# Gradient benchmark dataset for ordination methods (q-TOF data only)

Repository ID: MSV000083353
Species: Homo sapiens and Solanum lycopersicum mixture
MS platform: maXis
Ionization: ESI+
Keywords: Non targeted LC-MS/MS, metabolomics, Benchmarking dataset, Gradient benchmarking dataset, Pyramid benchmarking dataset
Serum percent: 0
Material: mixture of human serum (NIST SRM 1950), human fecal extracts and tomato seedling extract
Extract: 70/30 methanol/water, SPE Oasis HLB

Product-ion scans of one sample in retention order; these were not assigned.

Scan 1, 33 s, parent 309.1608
strong (>30%): 181.050 225.077 231.065 275.092
medium (5-30%): 129.026 173.053 182.056 220.037 226.078 232.070 242.061 260.069 274.047 276.092

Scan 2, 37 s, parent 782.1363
strong (>30%): 144.080
medium (5-30%): 145.084 161.104 622.029
weak (<5%): 425.132 623.029

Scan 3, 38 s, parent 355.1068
strong (>30%): 163.039
medium (5-30%): 110.073 117.018 117.034 135.043 136.081 145.027 164.021 164.042 217.092 222.118 264.935 329.231
weak (<5%): 157.083

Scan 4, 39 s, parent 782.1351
strong (>30%): 144.080
medium (5-30%): 145.084 161.107 622.029
weak (<5%): 623.030

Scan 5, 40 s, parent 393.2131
strong (>30%): 223.060 393.209
medium (5-30%): 127.037 137.061 139.041 144.078 153.017 163.040 165.056 177.058 195.069 271.094 309.963
weak (<5%): 179.040

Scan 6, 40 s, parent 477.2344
strong (>30%): 477.230
weak (<5%): 109.026 122.101 144.077 155.116 183.921 203.110 225.016 230.123 271.013 299.043 315.109 405.166 443.117

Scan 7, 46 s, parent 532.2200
strong (>30%): 473.145 474.147
medium (5-30%): 225.073 231.064 265.083 275.092 297.115 319.079 325.113 342.110 351.084 355.119 357.133 485.040

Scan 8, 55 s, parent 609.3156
strong (>30%): 609.311
medium (5-30%): 303.052 304.053
weak (<5%): 127.045 143.032 157.018 169.135 177.055 192.998 207.105 230.992 247.060 302.803 545.340

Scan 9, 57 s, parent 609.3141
strong (>30%): 303.051
medium (5-30%): 304.055 609.312

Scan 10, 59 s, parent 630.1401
strong (>30%): 303.050 331.101 395.031
medium (5-30%): 201.008 219.019 237.028 287.047 304.053 324.027 325.033 340.994 377.018 419.027 503.050

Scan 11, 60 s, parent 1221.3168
strong (>30%): 303.051
medium (5-30%): 304.055 465.107
weak (<5%): 305.056 466.107

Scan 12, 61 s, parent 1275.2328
strong (>30%): 519.021 658.003 659.017 665.084
medium (5-30%): 363.046 443.006 458.996 503.033 520.031 521.048 633.148 634.150 660.013 666.087

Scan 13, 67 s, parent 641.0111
strong (>30%): 602.025
medium (5-30%): 137.056 311.955 447.517 455.985 477.995 518.005 538.007 542.026 582.018 597.988 603.038 619.952 622.032

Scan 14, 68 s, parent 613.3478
strong (>30%): 303.049 613.342
medium (5-30%): 304.049 610.307
weak (<5%): 129.057 277.100 325.197 346.057 463.226 475.993

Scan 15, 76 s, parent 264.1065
strong (>30%): 122.062 131.050 132.056 133.065 142.069 171.067 188.081 221.116 233.087 236.084 236.109 237.109 242.886 259.124

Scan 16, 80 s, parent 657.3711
strong (>30%): 657.366
medium (5-30%): 123.043 201.052 230.074 315.062 323.092 337.201 340.224 391.989 399.963 452.007 519.946 654.330 655.331

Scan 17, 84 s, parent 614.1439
strong (>30%): 287.056 309.030 331.099
medium (5-30%): 155.005 185.041 215.062 219.022 245.032 303.041 308.030 335.161 379.038 403.032 471.087

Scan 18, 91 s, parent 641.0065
strong (>30%): 602.023
medium (5-30%): 310.988 371.964 517.996 538.002 542.001 542.032 562.019 582.030 601.968 603.019 617.989 619.957 637.978

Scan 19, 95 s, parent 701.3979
strong (>30%): 701.392
medium (5-30%): 179.030 181.052 339.220 518.003 599.755 602.028 622.017 644.022 670.288 698.354
weak (<5%): 132.983 323.092 355.183

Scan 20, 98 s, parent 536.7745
strong (>30%): 112.076 527.764 528.263
medium (5-30%): 115.038 147.116 161.133 253.192 255.206 414.333 415.346 479.142 527.253 528.768 529.269

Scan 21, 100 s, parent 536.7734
strong (>30%): 112.077 527.763 528.267 528.765
medium (5-30%): 124.111 145.049 161.131 414.336 415.342 479.127 529.269
weak (<5%): 84.082 97.030 255.209

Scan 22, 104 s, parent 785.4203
strong (>30%): 785.414
medium (5-30%): 463.150
weak (<5%): 97.020 113.050 167.061 195.127 357.131 367.154 375.129 475.106 488.671 525.078 546.042 607.089

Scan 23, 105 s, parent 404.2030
strong (>30%): 123.118 193.072 196.111 214.122 288.161 317.199 336.177 337.189 338.129
medium (5-30%): 245.928 247.934 265.084 283.064 309.866

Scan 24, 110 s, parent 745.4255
strong (>30%): 745.421
medium (5-30%): 127.038 316.065 402.108 412.095 414.336 540.007 622.041 633.688 705.990
weak (<5%): 216.102 265.967 541.976 602.024

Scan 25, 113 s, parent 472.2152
strong (>30%): 178.098 196.107
medium (5-30%): 110.070 179.104 184.106 197.105
weak (<5%): 80.051 107.054 123.046 156.963 163.043 254.924 291.127 363.278

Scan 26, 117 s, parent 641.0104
strong (>30%): 602.023
medium (5-30%): 125.994 377.102 477.991 517.998 540.000 540.990 542.019 562.020 603.026 617.959 620.971 622.021 637.976

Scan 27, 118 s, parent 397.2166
strong (>30%): 272.128
medium (5-30%): 115.959 126.092 133.970 198.095 212.110 215.076 221.078 273.132 311.951 337.214 353.984
weak (<5%): 149.064 267.078

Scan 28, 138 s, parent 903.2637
strong (>30%): 177.054 287.054
medium (5-30%): 97.028 145.026 167.035 245.085 255.204 288.050 291.087 309.094 900.507 901.499
weak (<5%): 178.060 303.056

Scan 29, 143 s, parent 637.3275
strong (>30%): 343.166 344.175
medium (5-30%): 345.178 469.259 512.240 637.322
weak (<5%): 339.217 344.097 469.209 470.261 513.240 602.031 633.854 634.337

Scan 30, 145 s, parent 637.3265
strong (>30%): 343.166 344.174
medium (5-30%): 345.177 469.261 470.260 512.240 513.241 602.019 637.319
weak (<5%): 339.209 346.182 357.137 468.249 633.838
